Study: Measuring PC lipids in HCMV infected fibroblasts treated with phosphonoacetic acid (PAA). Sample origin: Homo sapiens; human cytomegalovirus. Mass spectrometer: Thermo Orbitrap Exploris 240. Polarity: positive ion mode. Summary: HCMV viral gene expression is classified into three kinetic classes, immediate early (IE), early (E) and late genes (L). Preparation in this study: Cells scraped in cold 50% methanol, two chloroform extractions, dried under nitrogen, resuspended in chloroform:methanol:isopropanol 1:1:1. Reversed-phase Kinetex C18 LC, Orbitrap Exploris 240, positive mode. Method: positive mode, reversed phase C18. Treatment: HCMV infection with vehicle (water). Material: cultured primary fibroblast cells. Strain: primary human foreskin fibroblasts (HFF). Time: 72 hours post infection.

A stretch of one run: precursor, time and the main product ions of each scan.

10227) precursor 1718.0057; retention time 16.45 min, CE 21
HIGH [>25%]: [1665.3567,1339.1644,650.5733,373.1258,334.0939,185.2072,175.0860,169.6394]

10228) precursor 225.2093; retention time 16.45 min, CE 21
MID [5-25%]: [143.1182,88.1119]
HIGH [>25%]: [102.1277,100.1120]

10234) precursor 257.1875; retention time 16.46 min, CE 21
LOW [<5%]: [196.0051,195.0123,150.9191,97.8824]
HIGH [>25%]: [257.1875]

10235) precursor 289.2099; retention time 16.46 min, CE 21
MID [5-25%]: [222.8659,177.1146,152.1696]
HIGH [>25%]: [88.1120]

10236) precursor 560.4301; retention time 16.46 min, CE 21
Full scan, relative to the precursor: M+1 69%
HIGH [>25%]: [540.6316,386.1796,171.9706,158.9644,113.1096,83.9137]

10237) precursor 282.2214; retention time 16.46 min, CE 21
LOW [<5%]: [199.0244,181.2143,165.2148,159.8804,123.8455,60.0014,52.9205,50.0335]
HIGH [>25%]: [282.2218]

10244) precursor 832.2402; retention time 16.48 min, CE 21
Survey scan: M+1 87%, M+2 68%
MID [5-25%]: [810.4279,599.7250,429.0883,299.0621,281.0519,239.0948,225.0429,221.0852]
HIGH [>25%]: [832.2384,355.0702]

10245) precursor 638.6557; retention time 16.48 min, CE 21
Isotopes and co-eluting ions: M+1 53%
MID [5-25%]: [546.5413,538.5354,464.9560]
HIGH [>25%]: [103.1311,102.1276]

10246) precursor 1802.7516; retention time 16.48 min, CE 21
HIGH [>25%]: [1666.6343,968.7697,625.1433,402.0719,346.0302,289.2569,272.8338,268.6678,196.0248,168.2141]

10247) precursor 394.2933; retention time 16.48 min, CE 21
HIGH [>25%]: [394.2977,319.8666,232.2700,209.1173,202.0898,198.0005,178.2197,166.0571,103.8848,71.0858]

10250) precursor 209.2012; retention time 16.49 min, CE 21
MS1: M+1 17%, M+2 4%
LOW [<5%]: [167.0338,149.0233]
HIGH [>25%]: [209.2010]

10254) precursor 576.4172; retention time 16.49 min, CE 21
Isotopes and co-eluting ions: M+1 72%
MID [5-25%]: [225.0765,146.1051]
HIGH [>25%]: [576.4167,102.1278,88.1120]

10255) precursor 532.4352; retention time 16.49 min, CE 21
MID [5-25%]: [302.8564,301.2018,236.0782]
HIGH [>25%]: [414.0782,142.1227,133.8315]

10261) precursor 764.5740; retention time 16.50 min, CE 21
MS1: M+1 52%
HIGH [>25%]: [764.5739,102.1276]

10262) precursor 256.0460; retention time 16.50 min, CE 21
MID [5-25%]: [125.1069]
HIGH [>25%]: [256.0459,194.0091]

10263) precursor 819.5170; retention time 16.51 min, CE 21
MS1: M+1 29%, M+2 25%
HIGH [>25%]: [646.1888,526.8628,507.7230,446.2505,379.0449,284.8858,156.1750,153.8765,148.0809,105.8482]

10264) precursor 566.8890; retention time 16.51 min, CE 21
HIGH [>25%]: [328.3399,327.3375,311.3138,310.3311,310.3097,300.3092,299.3059,283.2832,282.2791,158.9640]

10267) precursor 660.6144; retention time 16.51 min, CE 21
MID [5-25%]: [585.5719,108.8841]
HIGH [>25%]: [643.5865,598.3388,426.4675,203.7712,202.0900]

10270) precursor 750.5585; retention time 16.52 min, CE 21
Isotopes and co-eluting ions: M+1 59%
HIGH [>25%]: [750.5580,88.1120]

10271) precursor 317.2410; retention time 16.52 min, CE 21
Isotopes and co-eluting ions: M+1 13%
MID [5-25%]: [245.1552,110.0618,65.8894]
HIGH [>25%]: [102.1276]

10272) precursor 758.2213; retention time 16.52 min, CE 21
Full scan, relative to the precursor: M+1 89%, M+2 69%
MID [5-25%]: [503.1067,429.0879,415.0352,359.0286,355.0701,341.0177,281.0513,149.0448]
HIGH [>25%]: [758.2212,299.0619]

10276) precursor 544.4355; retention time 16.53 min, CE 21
HIGH [>25%]: [248.8100,227.0825,224.0211,167.9931,167.1563,158.9642,154.1587,135.0803,106.0434,60.9943]

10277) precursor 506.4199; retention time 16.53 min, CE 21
HIGH [>25%]: [385.0887,237.0957,184.0901,165.9980,116.1068,102.1276,78.8848]

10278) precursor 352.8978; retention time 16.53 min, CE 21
MID [5-25%]: [352.8966,256.9859,209.0503,117.0109,111.0012,75.0144]
HIGH [>25%]: [158.9639,80.9478]

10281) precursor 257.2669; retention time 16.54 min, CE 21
LOW [<5%]: [209.0123,195.0125,88.0758,67.9070]
HIGH [>25%]: [257.2668]

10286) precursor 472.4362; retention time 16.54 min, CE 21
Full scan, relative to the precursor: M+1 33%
HIGH [>25%]: [412.7791,385.1927,208.1207,152.0730,102.1278,88.1128,75.9365]

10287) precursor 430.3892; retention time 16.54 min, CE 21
LOW [<5%]: [312.0711,311.2945,276.9876,203.0851,100.0890]
MID [5-25%]: [430.3888,98.9844,64.9774,60.0808]
HIGH [>25%]: [158.9641]

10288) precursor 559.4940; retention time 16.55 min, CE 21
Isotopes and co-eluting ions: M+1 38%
HIGH [>25%]: [529.6991,529.4251,517.4434,475.4005,352.7412,308.1502,114.1293,90.9187]

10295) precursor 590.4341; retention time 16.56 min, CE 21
MID [5-25%]: [590.4343,429.0551,398.1266,377.7683,267.2855,146.9986,90.1199]
HIGH [>25%]: [102.1277]

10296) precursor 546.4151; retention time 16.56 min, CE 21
HIGH [>25%]: [478.4245,341.2040,293.1383,221.1761,167.9937,162.8576,156.1381,117.0280,87.0878,80.9480]

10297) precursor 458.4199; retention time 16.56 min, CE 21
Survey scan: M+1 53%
HIGH [>25%]: [239.8371,146.8427,93.8689,88.1120,57.9844]

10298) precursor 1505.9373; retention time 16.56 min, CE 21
HIGH [>25%]: [1366.8119,1224.7299,931.5572,620.0393,461.0086,412.1696,303.7853,270.0485,195.4488,159.9574]

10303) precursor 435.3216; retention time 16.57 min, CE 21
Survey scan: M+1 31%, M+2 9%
HIGH [>25%]: [435.3245,430.8362,358.1183,337.2527,282.0088,279.1396,260.2912,218.9455,110.8810,54.0107]

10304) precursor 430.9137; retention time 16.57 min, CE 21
LOW [<5%]: [100.0609]
MID [5-25%]: [430.9140,64.9775,60.0808]
HIGH [>25%]: [158.9641]

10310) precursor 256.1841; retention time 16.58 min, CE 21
LOW [<5%]: [194.0093,157.0794,125.1071]
HIGH [>25%]: [256.1840]

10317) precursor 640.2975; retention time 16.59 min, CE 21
MID [5-25%]: [519.0222,422.4073,406.9764,369.7099,267.7976,135.1618]
HIGH [>25%]: [102.1276]

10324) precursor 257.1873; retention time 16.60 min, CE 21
LOW [<5%]: [195.0132,146.8669,90.1252,67.0697,60.0412,50.0220]
HIGH [>25%]: [257.1875]

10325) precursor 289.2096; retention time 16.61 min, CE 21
MID [5-25%]: [206.2496,53.0643]
HIGH [>25%]: [88.1121]

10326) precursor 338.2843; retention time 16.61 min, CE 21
MID [5-25%]: [321.3153,303.3043,207.1851,164.8729]
HIGH [>25%]: [338.2858,256.2634]

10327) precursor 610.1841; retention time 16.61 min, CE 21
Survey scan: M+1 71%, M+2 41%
MID [5-25%]: [554.4611,537.5363,355.1601,320.7137,281.0512,204.9000,150.8946,101.1163]
HIGH [>25%]: [610.1844,355.0694]

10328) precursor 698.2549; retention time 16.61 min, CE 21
MID [5-25%]: [565.3338,455.4042,221.0852,197.8398,102.1278]
HIGH [>25%]: [698.2546,369.1232,295.1029,149.0449,74.0965]

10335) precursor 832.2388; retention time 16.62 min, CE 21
MID [5-25%]: [415.0357,400.9882,300.7763,299.0619,285.0092,281.0509,221.0846,149.0449]
HIGH [>25%]: [832.2380,355.0700]

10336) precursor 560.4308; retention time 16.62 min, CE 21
HIGH [>25%]: [437.6708,393.1002,291.2152,212.8225,184.8548,170.1538,158.9645]

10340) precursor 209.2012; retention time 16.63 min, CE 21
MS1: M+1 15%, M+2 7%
LOW [<5%]: [167.0339,149.0233]
HIGH [>25%]: [209.2011]

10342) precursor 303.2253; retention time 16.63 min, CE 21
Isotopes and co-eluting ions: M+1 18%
MID [5-25%]: [237.1339,88.1120]
HIGH [>25%]: [203.0849,102.1277]

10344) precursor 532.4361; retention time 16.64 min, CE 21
MID [5-25%]: [485.6527,335.1269,277.2430,225.1689,210.8898,179.8818,168.8344,168.0436,152.9516]
HIGH [>25%]: [142.1226]

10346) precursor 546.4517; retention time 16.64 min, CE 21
MID [5-25%]: [153.0103,141.9818]
HIGH [>25%]: [489.3975,358.8418,356.0913,260.8457,156.1381]

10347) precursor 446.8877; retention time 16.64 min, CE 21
HIGH [>25%]: [430.0854,395.8766,360.0312,312.2516,174.9381,159.0705,149.0234,118.9665,87.0999,50.8980]

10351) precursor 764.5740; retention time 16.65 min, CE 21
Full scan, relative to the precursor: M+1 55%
HIGH [>25%]: [764.5740,102.1277]

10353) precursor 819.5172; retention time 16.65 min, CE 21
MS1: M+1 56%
HIGH [>25%]: [805.3257,805.2240,543.7694,493.0306,398.3029,397.6804,303.9820,156.1747,137.9164,87.8984]

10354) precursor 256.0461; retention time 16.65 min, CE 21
MID [5-25%]: [125.1074,88.0757]
HIGH [>25%]: [256.0461,194.0092]

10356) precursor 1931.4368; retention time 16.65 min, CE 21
HIGH [>25%]: [1360.0183,752.6331,734.9711,572.6871,491.4835,318.9584,317.7964,271.0296,257.5975]

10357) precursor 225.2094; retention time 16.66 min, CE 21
MID [5-25%]: [88.1120,60.0808]
HIGH [>25%]: [102.1277,100.1120]

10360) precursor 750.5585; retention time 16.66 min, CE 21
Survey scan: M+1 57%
HIGH [>25%]: [750.5583,88.1121]

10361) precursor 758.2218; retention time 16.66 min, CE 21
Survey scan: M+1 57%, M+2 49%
MID [5-25%]: [503.1070,429.0882,415.0372,359.0286,355.0697,281.0515,221.0844,149.0450]
HIGH [>25%]: [758.2213,299.0616]

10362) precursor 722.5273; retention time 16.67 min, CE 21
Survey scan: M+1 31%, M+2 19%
LOW [<5%]: [479.2507,138.1673,137.1128,128.0096,116.0358]
MID [5-25%]: [551.3269,495.2639]
HIGH [>25%]: [722.5260,663.4526,607.3909]

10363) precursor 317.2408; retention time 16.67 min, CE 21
MID [5-25%]: [191.8483,165.1409,84.0822,50.0737]
HIGH [>25%]: [102.1277]

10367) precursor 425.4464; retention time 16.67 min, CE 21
HIGH [>25%]: [386.8777,363.0807,304.2536,188.8199,91.0967,77.9772,76.0570,72.0151]

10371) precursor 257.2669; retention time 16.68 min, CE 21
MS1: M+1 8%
LOW [<5%]: [240.9607,196.0058,195.0126,100.0275,56.9418]
HIGH [>25%]: [257.2669]

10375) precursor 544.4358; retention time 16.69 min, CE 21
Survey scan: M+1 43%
HIGH [>25%]: [486.5608,241.3046,227.0830,167.9935,154.1593,151.1940,122.9860,119.0024,64.9772]
